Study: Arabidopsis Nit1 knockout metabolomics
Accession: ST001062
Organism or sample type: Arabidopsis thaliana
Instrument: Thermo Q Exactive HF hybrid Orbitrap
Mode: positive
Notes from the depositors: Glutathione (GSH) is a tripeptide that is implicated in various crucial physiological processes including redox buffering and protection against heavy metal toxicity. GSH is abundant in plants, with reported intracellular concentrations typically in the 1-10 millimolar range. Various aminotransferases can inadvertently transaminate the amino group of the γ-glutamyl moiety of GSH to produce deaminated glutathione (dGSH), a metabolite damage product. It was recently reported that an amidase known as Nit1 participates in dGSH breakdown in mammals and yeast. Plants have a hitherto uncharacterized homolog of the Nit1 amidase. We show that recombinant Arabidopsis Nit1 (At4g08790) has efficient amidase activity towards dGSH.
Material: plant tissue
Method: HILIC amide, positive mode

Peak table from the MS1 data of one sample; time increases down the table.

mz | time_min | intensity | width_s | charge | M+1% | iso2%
255.1078 | 7.71 | 2.4e6 | 2 | - | - | -
190.1076 | 7.71 | 1.8e6 | 5 | - | - | -
430.1750 | 7.71 | 1.8e6 | 2 | - | - | -
101.0421 | 7.71 | 1.4e6 | 21 | - | - | -
143.0817 | 7.71 | 1.4e6 | 2 | - | - | -
507.1381 | 7.71 | 1.2e6 | 2 | - | - | -
285.0400 | 7.71 | 1.1e6 | 2 | - | - | -
531.1901 | 7.71 | 1.0e6 | 2 | - | - | -
249.0374 | 7.71 | 7.5e6 | 3 | 1 | 7 | 6
228.1081 | 7.71 | 5.8e6 | 3 | 1 | 7 | -
175.1080 | 7.71 | 5.5e6 | 2 | - | - | -
129.0370 | 7.71 | 2.9e6 | 21 | - | - | -
261.1159 | 7.71 | 2.6e6 | 2 | - | - | -
217.0896 | 7.71 | 2.6e6 | 2 | - | - | -
305.1423 | 7.71 | 2.1e6 | 2 | - | - | -
255.1455 | 7.71 | 1.4e6 | 3 | - | - | -
210.0975 | 7.71 | 1.3e6 | 3 | - | - | -
279.0481 | 7.71 | 1.2e6 | 3 | - | - | -
178.1076 | 7.71 | 1.0e6 | 6 | - | - | -
228.1711 | 7.72 | 3.5e6 | 2 | 1 | 13 | -
219.1343 | 7.72 | 2.8e6 | 3 | 1 | 9 | -
352.2237 | 7.72 | 1.7e6 | 3 | 1 | 23 | -
268.1217 | 7.72 | 1.4e6 | 3 | - | - | -
388.1819 | 7.72 | 1.2e6 | 3 | 1 | 26 | -
193.0710 | 7.72 | 9.3e5 | 3 | - | - | -
213.1238 | 7.73 | 6.5e6 | 3 | 1 | 11 | -
333.1160 | 7.73 | 5.2e6 | 4 | 1 | 12 | -
328.1607 | 7.73 | 2.6e6 | 4 | 1 | 13 | -
191.1215 | 7.73 | 2.1e6 | 15 | 1 | 9 | -
349.0903 | 7.73 | 2.1e6 | 4 | 1 | 18 | -
240.2074 | 7.73 | 1.1e6 | 3 | - | - | -
261.1448 | 7.73 | 1.0e6 | 3 | - | - | -
208.0641 | 7.73 | 9.7e5 | 3 | - | - | -
325.1399 | 7.73 | 4.9e6 | 3 | 1 | 17 | -
98.0602 | 7.73 | 4.8e6 | 8 | 1 | 7 | -
206.1026 | 7.73 | 2.9e6 | 4 | 1 | 7 | -
154.0977 | 7.73 | 2.1e6 | 3 | - | - | -
178.0500 | 7.73 | 9.5e5 | 3 | - | - | -
341.0849 | 7.74 | 1.7e6 | 2 | - | - | -
141.0660 | 7.75 | 1.2e6 | 2 | - | - | -
227.0642 | 7.75 | 1.1e6 | 2 | - | - | -
98.0602 | 7.76 | 6.1e6 | 3 | 1 | 6 | -
205.0823 | 7.76 | 1.2e6 | 2 | - | - | -
205.1186 | 7.77 | 4.0e6 | 3 | 1 | 9 | -
363.1668 | 7.77 | 2.2e6 | 2 | 1 | 18 | -
252.1081 | 7.77 | 1.1e6 | 5 | 1 | 12 | -
234.0434 | 7.77 | 3.4e6 | 2 | 1 | 8 | -
194.1026 | 7.77 | 2.3e6 | 6 | 1 | 8 | -
352.1476 | 7.77 | 2.0e6 | 2 | 1 | 13 | -
164.0919 | 7.77 | 1.6e6 | 5 | - | - | -
310.0781 | 7.77 | 1.1e6 | 3 | 1 | 12 | -
365.0858 | 7.77 | 1.1e6 | 5 | - | - | -
185.1651 | 7.77 | 9.2e5 | 5 | - | - | -
240.1709 | 7.78 | 7.8e6 | 3 | 1 | 13 | -
224.0767 | 7.78 | 4.8e6 | 3 | 1 | 10 | -
554.1279 | 7.78 | 1.0e6 | 2 | 1 | 25 | -
202.0712 | 7.78 | 9.4e5 | 3 | - | - | -
162.1126 | 7.79 | 3.5e6 | 3 | 1 | 7 | -
244.1296 | 7.79 | 1.0e6 | 3 | - | - | -
400.1468 | 7.79 | 9.9e5 | 3 | 1 | 21 | -
176.0556 | 7.79 | 3.9e6 | 2 | 1 | 6 | -
198.0375 | 7.79 | 3.0e6 | 2 | - | - | -
214.0116 | 7.79 | 2.5e6 | 2 | - | - | -
114.0551 | 7.79 | 1.3e6 | 4 | - | - | -
81.0448 | 7.79 | 1.1e6 | 3 | - | - | -
275.1242 | 7.79 | 9.4e5 | 3 | - | - | -
132.0656 | 7.80 | 5.1e6 | 5 | 1 | 6 | -
231.1706 | 7.80 | 3.9e6 | 3 | 1 | 11 | -
132.0656 | 7.81 | 6.8e6 | 1 | 1 | 5 | -
233.0586 | 7.81 | 2.6e6 | 2 | 1 | 12 | -
190.1440 | 7.81 | 2.3e6 | 10 | 1 | 11 | -
335.1317 | 7.81 | 2.2e6 | 2 | - | - | -
238.1288 | 7.81 | 1.7e6 | 5 | 1 | 10 | -
287.0377 | 7.81 | 1.3e6 | 2 | - | - | -
351.1057 | 7.81 | 1.2e6 | 2 | - | - | -
222.0798 | 7.81 | 9.4e5 | 4 | - | - | -
255.0413 | 7.81 | 9.3e5 | 2 | - | - | -
220.1182 | 7.82 | 6.4e6 | 2 | 1 | 9 | -
449.1061 | 7.82 | 5.4e6 | 3 | 1 | 20 | 6
187.1079 | 7.82 | 3.8e6 | 2 | 1 | 23 | -
445.1570 | 7.82 | 2.1e6 | 2 | 1 | 18 | -
254.0696 | 7.82 | 1.5e6 | 2 | - | - | -
289.1761 | 7.82 | 1.1e6 | 2 | - | - | -
292.0856 | 7.82 | 1.0e6 | 2 | - | - | -
433.1320 | 7.83 | 4.5e6 | 3 | 1 | 18 | 4
125.0427 | 7.83 | 1.2e6 | 1 | - | - | -
403.1981 | 7.83 | 3.6e6 | 3 | 1 | 18 | -
323.1638 | 7.83 | 2.3e6 | 3 | 1 | 11 | -
67.5228 | 7.83 | 2.0e6 | 3 | - | - | -
129.0659 | 7.83 | 1.8e6 | 3 | - | - | -
248.1131 | 7.83 | 1.3e6 | 3 | - | - | -
67.5240 | 7.83 | 1.3e6 | 3 | - | - | -
261.1448 | 7.83 | 1.2e6 | 3 | - | - | -
247.1291 | 7.83 | 1.2e6 | 3 | - | - | -
295.1404 | 7.84 | 2.3e6 | 4 | 1 | 18 | -
243.1818 | 7.84 | 1.5e6 | 3 | - | - | -
235.1113 | 7.84 | 1.2e6 | 3 | - | - | -
516.2307 | 7.85 | 3.1e6 | 4 | 1 | 25 | -
352.2235 | 7.85 | 2.3e6 | 4 | 1 | 22 | -
561.2889 | 7.85 | 9.8e5 | 3 | 1 | 24 | -
261.1085 | 7.86 | 4.9e6 | 4 | 1 | 10 | -
294.1009 | 7.86 | 1.3e6 | 5 | 1 | 19 | -
538.2126 | 7.86 | 1.1e6 | 4 | 1 | 36 | -
554.1867 | 7.86 | 1.1e6 | 4 | 1 | 23 | -
86.0602 | 7.86 | 2.1e6 | 4 | - | - | -
100.0758 | 7.87 | 7.2e6 | 5 | - | - | -
247.0928 | 7.87 | 1.3e6 | 3 | 1 | 18 | -
292.1329 | 7.88 | 7.4e6 | 4 | 1 | 11 | 4
120.0657 | 7.88 | 3.7e6 | 2 | - | - | -
169.0973 | 7.88 | 3.3e6 | 7 | 1 | 10 | -
321.1160 | 7.88 | 3.3e6 | 7 | 1 | 13 | -
74.0966 | 7.88 | 3.0e6 | 2 | - | - | -
122.0813 | 7.88 | 2.8e6 | 4 | - | - | -
337.0899 | 7.88 | 2.0e6 | 6 | - | - | -
245.1500 | 7.88 | 1.7e6 | 3 | 1 | 14 | -
175.1080 | 7.88 | 1.4e6 | 4 | - | - | -
464.2875 | 7.89 | 5.5e6 | 3 | 1 | 28 | 5
236.1132 | 7.89 | 4.1e6 | 4 | 1 | 10 | -
355.1141 | 7.89 | 2.7e6 | 3 | 1 | 15 | -
302.1714 | 7.89 | 1.9e6 | 3 | 1 | 16 | -
300.1083 | 7.89 | 1.6e6 | 2 | - | - | -
312.1115 | 7.89 | 1.6e6 | 5 | 1 | 12 | -
150.0763 | 7.89 | 3.7e6 | 3 | 1 | 5 | 14
148.0969 | 7.89 | 3.6e6 | 5 | 1 | 6 | -
276.1743 | 7.89 | 1.6e6 | 3 | - | - | -
138.0551 | 7.89 | 1.3e6 | 3 | - | - | -
206.1655 | 7.89 | 1.1e6 | 3 | - | - | -
314.1826 | 7.90 | 7.1e6 | 4 | 1 | 13 | -
292.2023 | 7.90 | 6.3e6 | 3 | 1 | 19 | -
249.0374 | 7.90 | 5.7e6 | 4 | 1 | 8 | 8
247.1292 | 7.90 | 5.1e6 | 3 | 1 | 9 | -
362.0865 | 7.90 | 3.1e6 | 3 | 1 | 16 | -
243.0480 | 7.90 | 2.2e6 | 3 | - | - | -
259.0218 | 7.90 | 1.8e6 | 3 | - | - | -
260.1609 | 7.90 | 1.8e6 | 3 | - | - | -
61.0400 | 7.90 | 1.7e6 | 4 | - | - | -
256.1038 | 7.90 | 1.7e6 | 4 | - | - | -
200.1033 | 7.90 | 1.6e6 | 3 | - | - | -
270.0492 | 7.90 | 1.4e6 | 3 | - | - | -
254.0751 | 7.90 | 1.2e6 | 3 | - | - | -
232.0932 | 7.90 | 1.1e6 | 3 | - | - | -
228.1081 | 7.90 | 1.1e6 | 6 | - | - | -
245.1630 | 7.90 | 1.0e6 | 3 | - | - | -
348.1406 | 7.90 | 1.0e6 | 3 | - | - | -
168.0657 | 7.90 | 1.0e6 | 3 | - | - | -
227.1392 | 7.90 | 9.8e5 | 3 | - | - | -
254.2229 | 7.90 | 9.1e5 | 3 | - | - | -
220.1182 | 7.91 | 6.6e6 | 3 | 1 | 9 | -
425.1771 | 7.91 | 1.8e6 | 3 | 1 | 17 | -
305.0849 | 7.91 | 1.0e6 | 3 | - | - | -
100.0758 | 7.92 | 7.2e6 | 2 | - | - | -
166.0535 | 7.92 | 3.5e6 | 2 | 1 | 6 | -
261.1449 | 7.92 | 3.4e6 | 3 | 1 | 12 | -
529.2223 | 7.92 | 2.2e6 | 3 | 1 | 30 | -
193.0710 | 7.92 | 2.2e6 | 6 | 1 | 9 | -
149.0269 | 7.92 | 1.7e6 | 2 | - | - | -
406.1147 | 7.92 | 1.0e6 | 2 | - | - | -
463.1331 | 7.92 | 9.3e5 | 3 | - | - | -
230.1027 | 7.93 | 4.9e6 | 2 | 1 | 11 | -
219.1342 | 7.93 | 3.5e6 | 4 | - | - | -
180.0691 | 7.93 | 2.3e6 | 3 | 1 | 7 | -
147.0224 | 7.93 | 1.3e6 | 3 | - | - | -
308.1344 | 7.93 | 1.2e6 | 2 | 1 | 12 | -
194.1542 | 7.93 | 1.2e6 | 48 | - | - | -
447.1588 | 7.93 | 1.2e6 | 3 | 1 | 15 | -
230.1866 | 7.93 | 1.1e6 | 6 | - | - | -
129.0548 | 7.93 | 9.8e5 | 6 | - | - | -
293.1711 | 7.93 | 9.6e5 | 6 | - | - | -
241.0744 | 7.94 | 1.4e6 | 11 | - | - | -
375.1152 | 7.94 | 2.0e6 | 3 | 1 | 16 | -
471.1174 | 7.95 | 1.8e6 | 3 | 1 | 23 | -
72.0445 | 7.95 | 1.7e6 | 3 | - | - | -
136.0928 | 7.96 | 3.5e6 | 3 | - | - | -
269.1843 | 7.96 | 3.4e6 | 2 | - | - | -
605.2057 | 7.96 | 2.3e6 | 2 | 1 | 23 | -
515.2608 | 7.96 | 1.0e6 | 3 | 1 | 29 | -
258.1452 | 7.96 | 3.1e6 | 4 | 1 | 18 | -
349.1120 | 7.96 | 2.4e6 | 3 | 1 | 14 | -
233.1133 | 7.96 | 2.1e6 | 4 | - | - | -
365.0849 | 7.96 | 1.9e6 | 3 | - | - | -
323.1244 | 7.96 | 1.6e6 | 2 | - | - | -
416.1767 | 7.96 | 1.6e6 | 2 | 1 | 21 | -
254.0696 | 7.96 | 1.2e6 | 3 | - | - | -
212.1033 | 7.96 | 1.2e6 | 3 | - | - | -
144.0657 | 7.97 | 5.9e6 | 6 | 1 | 9 | -
300.1293 | 7.97 | 3.1e6 | 4 | 1 | 11 | -
235.1114 | 7.97 | 2.6e6 | 5 | - | - | -
206.0848 | 7.97 | 2.2e6 | 2 | - | - | -
286.1764 | 7.97 | 1.3e6 | 5 | - | - | -
86.0602 | 7.98 | 2.1e6 | 3 | - | - | -
365.1824 | 7.98 | 1.5e6 | 3 | - | - | -
303.1377 | 7.98 | 9.5e5 | 3 | - | - | -
246.1452 | 7.98 | 9.0e5 | 6 | - | - | -
91.0584 | 7.99 | 7.8e6 | 2 | 1 | 14 | -
436.1455 | 7.99 | 6.9e6 | 3 | 1 | 19 | -
265.0679 | 7.99 | 4.4e6 | 3 | 1 | 10 | 9
337.1398 | 7.99 | 3.1e6 | 2 | 1 | 11 | -
173.0560 | 7.99 | 1.4e6 | 6 | - | - | -
326.1085 | 7.99 | 1.2e6 | 2 | - | - | -
259.1405 | 8.00 | 4.0e6 | 2 | 1 | 11 | -
125.0235 | 8.00 | 3.7e6 | 2 | - | - | -
332.1454 | 8.00 | 3.0e6 | 3 | 1 | 13 | -
260.1609 | 8.00 | 2.6e6 | 2 | 1 | 13 | -
258.0975 | 8.00 | 1.4e6 | 3 | - | - | -
252.1275 | 8.00 | 1.2e6 | 2 | - | - | -
143.0341 | 8.00 | 1.1e6 | 2 | - | - | -
304.1772 | 8.00 | 1.1e6 | 3 | - | - | -
366.1698 | 8.00 | 1.1e6 | 2 | - | - | -
345.2137 | 8.00 | 1.1e6 | 3 | 1 | 26 | -
98.5316 | 8.00 | 9.9e5 | 2 | - | - | -
419.1123 | 8.01 | 5.8e6 | 2 | 1 | 17 | -
266.1602 | 8.01 | 5.0e6 | 2 | 1 | 10 | -
198.0876 | 8.01 | 4.2e6 | 3 | 1 | 11 | 10
262.1289 | 8.01 | 3.9e6 | 6 | 1 | 11 | -
305.0871 | 8.01 | 2.7e6 | 3 | 1 | 16 | -
407.0777 | 8.01 | 1.9e6 | 3 | - | - | -
357.2137 | 8.01 | 1.8e6 | 3 | 1 | 17 | -
350.1451 | 8.01 | 1.6e6 | 4 | - | - | -
187.1079 | 8.01 | 1.1e6 | 6 | - | - | -
391.1038 | 8.01 | 1.9e6 | 3 | 1 | 14 | -
484.1667 | 8.01 | 9.3e5 | 3 | - | - | -
256.0819 | 8.03 | 6.0e6 | 3 | 1 | 13 | -
118.0864 | 8.03 | 3.3e6 | 8 | - | - | -
314.1449 | 8.03 | 2.0e6 | 6 | - | - | -
203.1029 | 8.03 | 1.9e6 | 3 | 1 | 6 | -
386.1661 | 8.03 | 1.8e6 | 3 | 1 | 18 | -
541.1826 | 8.03 | 1.5e6 | 3 | 1 | 23 | 17
242.0662 | 8.03 | 1.3e6 | 5 | - | - | -
294.1187 | 8.03 | 1.2e6 | 4 | - | - | -
270.1815 | 8.03 | 1.1e6 | 3 | - | - | -
269.1612 | 8.03 | 1.1e6 | 3 | - | - | -
147.0765 | 8.04 | 4.6e6 | 9 | 1 | 6 | -
319.1004 | 8.04 | 2.4e6 | 4 | 1 | 15 | -
452.1767 | 8.04 | 1.4e6 | 3 | 1 | 28 | -
419.1930 | 8.04 | 1.2e6 | 3 | 1 | 17 | -
295.1297 | 8.04 | 1.1e6 | 3 | - | - | -
335.0744 | 8.04 | 1.0e6 | 3 | - | - | -
275.1241 | 8.04 | 5.0e6 | 3 | 1 | 12 | -
88.0758 | 8.05 | 7.6e6 | 10 | - | - | -
205.1186 | 8.05 | 6.9e6 | 3 | 1 | 9 | -
171.0766 | 8.05 | 3.1e6 | 19 | - | - | -
365.0881 | 8.05 | 2.4e6 | 3 | 1 | 11 | -
123.0652 | 8.05 | 1.9e6 | 1 | - | - | -
102.0915 | 8.05 | 1.6e6 | 3 | - | - | -
319.1138 | 8.05 | 1.4e6 | 2 | - | - | -
341.0961 | 8.05 | 1.3e6 | 2 | - | - | -
372.0841 | 8.05 | 1.3e6 | 2 | - | - | -
357.0699 | 8.05 | 1.2e6 | 2 | - | - | -
130.0864 | 8.05 | 9.7e5 | 4 | - | - | -
342.1400 | 8.05 | 9.6e5 | 3 | - | - | -
122.0813 | 8.05 | 9.5e5 | 3 | - | - | -
350.1020 | 8.05 | 9.5e5 | 2 | - | - | -
231.0981 | 8.05 | 9.4e5 | 6 | - | - | -
302.1450 | 8.06 | 7.2e6 | 4 | 1 | 13 | -
323.0744 | 8.06 | 6.8e6 | 3 | 1 | 12 | 7
349.1148 | 8.06 | 6.3e6 | 3 | 1 | 15 | -
374.1662 | 8.06 | 5.5e6 | 3 | 1 | 14 | -
215.1141 | 8.06 | 3.2e6 | 2 | 1 | 9 | -
381.0621 | 8.06 | 2.1e6 | 2 | 1 | 15 | -
285.1185 | 8.06 | 2.0e6 | 5 | 1 | 12 | -
184.1811 | 8.06 | 1.8e6 | 2 | - | - | -
305.1459 | 8.06 | 1.7e6 | 4 | - | - | -
360.1327 | 8.06 | 1.4e6 | 3 | - | - | -
270.1187 | 8.06 | 9.2e5 | 3 | - | - | -
330.1762 | 8.07 | 1.3e6 | 4 | 1 | 13 | -
356.0773 | 8.08 | 5.6e6 | 3 | 1 | 10 | 11
258.1187 | 8.08 | 2.4e6 | 3 | 1 | 8 | -
263.0741 | 8.08 | 2.2e6 | 3 | 1 | 10 | -
114.0552 | 8.08 | 1.9e6 | 6 | - | - | -
212.0227 | 8.08 | 1.7e6 | 3 | - | - | -
163.0796 | 8.08 | 1.1e6 | 6 | - | - | -
247.1291 | 8.08 | 1.0e6 | 3 | - | - | -
223.0816 | 8.08 | 9.9e5 | 3 | - | - | -
279.1191 | 8.08 | 9.4e5 | 4 | - | - | -
303.1379 | 8.08 | 9.3e5 | 4 | - | - | -
323.0874 | 8.08 | 9.1e5 | 2 | - | - | -
146.0812 | 8.08 | 7.4e6 | 2 | 1 | 8 | -
130.0500 | 8.08 | 6.6e6 | 3 | 1 | 7 | -
233.0924 | 8.08 | 5.7e6 | 3 | 1 | 18 | -
395.1931 | 8.08 | 3.4e6 | 3 | 1 | 17 | -
248.1132 | 8.08 | 2.4e6 | 3 | 1 | 12 | -
192.0691 | 8.08 | 1.9e6 | 3 | - | - | -
192.0868 | 8.08 | 1.7e6 | 3 | - | - | -
263.1243 | 8.08 | 1.2e6 | 5 | - | - | -
174.0764 | 8.08 | 1.2e6 | 3 | - | - | -
330.1399 | 8.08 | 1.1e6 | 3 | - | - | -
218.0774 | 8.08 | 1.0e6 | 3 | - | - | -
325.1431 | 8.08 | 1.0e6 | 2 | - | - | -
100.0758 | 8.09 | 7.5e6 | 4 | - | - | -
280.0854 | 8.09 | 4.4e6 | 2 | 1 | 12 | -
413.1060 | 8.09 | 1.2e6 | 2 | - | - | -
113.0000 | 8.10 | 2.6e6 | 4 | - | - | -
228.1710 | 8.10 | 2.4e6 | 4 | 1 | 9 | -
254.0874 | 8.10 | 1.3e6 | 5 | - | - | -
240.2074 | 8.10 | 1.2e6 | 3 | - | - | -
158.0272 | 8.11 | 5.7e6 | 14 | - | - | -
209.0845 | 8.11 | 1.3e6 | 4 | - | - | -
429.1332 | 8.12 | 5.1e6 | 3 | 1 | 17 | -
83.0605 | 8.12 | 2.3e6 | 3 | - | - | -
134.0974 | 8.12 | 2.2e6 | 3 | - | - | -
235.0928 | 8.12 | 1.2e6 | 3 | - | - | -
545.2385 | 8.12 | 1.1e6 | 3 | - | - | -
435.1883 | 8.12 | 9.5e5 | 2 | - | - | -
287.0700 | 8.12 | 6.3e6 | 3 | 1 | 11 | 4
189.1236 | 8.12 | 5.2e6 | 3 | 1 | 8 | -
303.1667 | 8.12 | 3.5e6 | 2 | - | - | -
404.1768 | 8.12 | 3.2e6 | 3 | 1 | 18 | -
249.1084 | 8.12 | 3.0e6 | 8 | 1 | 11 | -
112.0871 | 8.12 | 2.8e6 | 5 | - | - | -
197.0898 | 8.12 | 2.7e6 | 4 | - | - | -
217.1186 | 8.13 | 3.8e6 | 4 | - | - | -
176.1051 | 8.13 | 3.0e6 | 4 | - | - | -
414.1611 | 8.13 | 2.9e6 | 4 | 1 | 17 | -
84.0445 | 8.13 | 2.7e6 | 15 | - | - | -
213.0639 | 8.13 | 2.3e6 | 4 | - | - | -
416.1771 | 8.13 | 2.1e6 | 3 | 1 | 19 | -
230.1979 | 8.13 | 1.9e6 | 3 | 1 | 6 | -
516.1932 | 8.13 | 1.9e6 | 4 | 1 | 17 | -
200.1760 | 8.13 | 1.6e6 | 3 | - | - | -
571.2351 | 8.13 | 1.5e6 | 2 | 1 | 31 | -
158.0814 | 8.13 | 1.3e6 | 5 | - | - | -
157.0973 | 8.13 | 1.1e6 | 4 | - | - | -
435.0905 | 8.14 | 3.1e6 | 4 | 1 | 16 | -
419.1167 | 8.14 | 2.7e6 | 4 | 1 | 14 | -
118.0653 | 8.14 | 2.0e6 | 34 | - | - | -
146.0599 | 8.14 | 1.3e6 | 3 | - | - | -
335.0743 | 8.14 | 1.2e6 | 4 | - | - | -
252.1267 | 8.14 | 1.2e6 | 5 | - | - | -
278.1063 | 8.14 | 1.0e6 | 4 | - | - | -
164.0707 | 8.15 | 3.5e6 | 2 | 1 | 5 | -
222.0798 | 8.15 | 2.9e6 | 3 | - | - | -
306.0490 | 8.15 | 2.1e6 | 3 | - | - | -
419.1451 | 8.15 | 1.3e6 | 2 | 1 | 33 | -
204.0692 | 8.15 | 9.9e5 | 2 | - | - | -
329.1347 | 8.15 | 9.3e5 | 3 | - | - | -
112.0758 | 8.16 | 5.2e6 | 2 | - | - | -
187.1080 | 8.16 | 4.7e6 | 3 | - | - | -
70.0653 | 8.16 | 3.7e6 | 2 | - | - | -
177.0872 | 8.16 | 2.7e6 | 4 | - | - | -
175.1184 | 8.16 | 2.5e6 | 3 | - | - | -
162.0949 | 8.16 | 2.2e6 | 3 | - | - | -
357.2138 | 8.16 | 1.5e6 | 6 | 1 | 12 | -
259.0929 | 8.16 | 1.2e6 | 4 | - | - | -
268.0818 | 8.16 | 1.1e6 | 5 | - | - | -
265.1221 | 8.16 | 1.1e6 | 6 | - | - | -
236.0590 | 8.16 | 1.4e6 | 4 | 1 | 7 | -
356.1194 | 8.16 | 1.0e6 | 6 | - | - | -
173.0924 | 8.17 | 6.8e6 | 3 | 1 | 9 | -
203.1141 | 8.17 | 4.6e6 | 4 | 1 | 10 | -
232.1198 | 8.18 | 1.2e6 | 38 | - | - | -
219.0978 | 8.19 | 7.3e6 | 6 | 1 | 7 | -
129.0660 | 8.19 | 7.1e6 | 2 | - | - | -
184.0722 | 8.19 | 2.3e6 | 4 | - | - | -
220.0641 | 8.19 | 1.3e6 | 4 | - | - | -
118.0864 | 8.20 | 3.0e6 | 4 | - | - | -
277.1034 | 8.20 | 2.9e6 | 3 | - | - | -
286.0925 | 8.20 | 3.1e6 | 5 | - | - | -
74.0965 | 8.20 | 2.4e6 | 15 | 1 | 4 | -
199.1888 | 8.20 | 1.1e6 | 51 | - | - | -
349.1722 | 8.20 | 1.1e6 | 4 | - | - | -
247.1291 | 8.21 | 4.7e6 | 2 | 1 | 11 | -
222.0978 | 8.21 | 2.2e6 | 5 | 1 | 12 | -
241.0821 | 8.21 | 2.0e6 | 4 | 1 | 11 | -
252.1080 | 8.21 | 1.7e6 | 4 | 1 | 11 | -
260.1132 | 8.21 | 1.5e6 | 6 | - | - | -
204.0869 | 8.21 | 1.3e6 | 5 | - | - | -
116.0708 | 8.22 | 8.2e6 | 7 | 1 | 6 | -
100.0758 | 8.22 | 7.6e6 | 11 | - | - | -
261.1085 | 8.22 | 2.9e6 | 2 | 1 | 10 | -
71.0493 | 8.22 | 1.6e6 | 3 | - | - | -
502.2625 | 8.22 | 2.6e6 | 3 | 1 | 31 | -
141.0005 | 8.23 | 1.8e6 | 39 | - | - | -
212.0226 | 8.23 | 1.2e6 | 3 | - | - | -
161.0922 | 8.24 | 3.2e6 | 6 | - | - | -
346.0553 | 8.24 | 1.6e6 | 3 | - | - | -
287.1352 | 8.25 | 1.6e6 | 4 | - | - | -
170.1654 | 8.26 | 4.6e6 | 3 | 1 | 9 | -
64.0201 | 8.26 | 3.1e6 | 5 | - | - | -
73.0289 | 8.26 | 1.6e6 | 5 | - | - | -
64.0190 | 8.27 | 5.2e6 | 5 | - | - | -
331.1504 | 8.27 | 3.1e6 | 3 | 1 | 15 | -
245.1611 | 8.27 | 1.6e6 | 4 | 1 | 10 | -
388.1355 | 8.27 | 3.0e6 | 3 | 1 | 23 | -
488.2107 | 8.27 | 1.7e6 | 2 | - | - | -
214.0850 | 8.27 | 1.7e6 | 3 | - | - | -
146.1653 | 8.27 | 1.1e6 | 7 | - | - | -
289.1219 | 8.27 | 1.0e6 | 2 | - | - | -
261.0909 | 8.27 | 9.3e5 | 3 | - | - | -
158.0813 | 8.28 | 7.5e6 | 2 | 1 | 10 | -
124.0871 | 8.28 | 3.1e6 | 2 | - | - | -
233.1211 | 8.29 | 2.4e6 | 6 | - | - | -
164.0920 | 8.29 | 9.0e5 | 6 | - | - | -
312.1306 | 8.30 | 7.7e6 | 2 | 1 | 14 | -
206.1026 | 8.30 | 7.2e6 | 4 | 1 | 8 | -
145.0497 | 8.30 | 4.2e6 | 1 | - | - | -
85.0285 | 8.30 | 2.9e6 | 1 | - | - | -
176.1052 | 8.30 | 2.1e6 | 4 | - | - | -
139.0867 | 8.30 | 1.2e6 | 4 | - | - | -
158.1007 | 8.30 | 1.1e6 | 3 | - | - | -
156.0770 | 8.30 | 1.0e6 | 9 | - | - | -
